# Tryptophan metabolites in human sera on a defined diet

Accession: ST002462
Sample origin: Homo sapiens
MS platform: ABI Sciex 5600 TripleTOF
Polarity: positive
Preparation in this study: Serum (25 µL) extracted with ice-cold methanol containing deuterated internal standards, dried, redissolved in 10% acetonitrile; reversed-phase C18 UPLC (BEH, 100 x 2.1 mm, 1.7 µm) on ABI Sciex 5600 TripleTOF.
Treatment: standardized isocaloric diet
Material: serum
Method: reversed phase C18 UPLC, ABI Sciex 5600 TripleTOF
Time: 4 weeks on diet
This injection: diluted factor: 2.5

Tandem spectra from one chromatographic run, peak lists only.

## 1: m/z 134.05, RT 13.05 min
(64.89, 100) (77.00, 40) (50.99, 32) (57.90, 9)

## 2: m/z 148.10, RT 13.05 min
(148.02, 100) (148.00, 75) (148.04, 75)

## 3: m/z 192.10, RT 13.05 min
(91.01, 100) (77.00, 92)

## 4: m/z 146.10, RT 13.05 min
(100.91, 100) (59.90, 94) (60.91, 44) (59.91, 33)

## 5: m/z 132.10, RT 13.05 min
(62.90, 100) (62.95, 16) (58.04, 15)

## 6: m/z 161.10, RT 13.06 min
(77.01, 100) (160.98, 48) (91.01, 36) (55.91, 28) (72.90, 22) (56.93, 10)

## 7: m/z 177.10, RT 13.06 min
(65.01, 100) (91.01, 79) (120.97, 61) (72.90, 59) (98.92, 41) (148.96, 34) (89.00, 26) (77.00, 24) (59.00, 11)

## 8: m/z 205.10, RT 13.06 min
(95.04, 100) (77.00, 83) (143.01, 75) (121.04, 69) (55.03, 59) (93.03, 46) (91.01, 45) (51.00, 23) (67.02, 13)

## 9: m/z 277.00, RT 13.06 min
(277.03, 100) (277.06, 75) (277.05, 25) (91.01, 14)

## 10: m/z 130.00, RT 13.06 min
(56.02, 100) (84.00, 86) (84.01, 58) (59.90, 36) (130.00, 36) (55.91, 12)

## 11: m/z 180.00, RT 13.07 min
(78.00, 100)

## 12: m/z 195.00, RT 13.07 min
(77.00, 100) (95.00, 88) (120.97, 57) (92.99, 24) (65.01, 24) (51.00, 17) (166.99, 12) (148.99, 11) (93.03, 9) (167.00, 8)
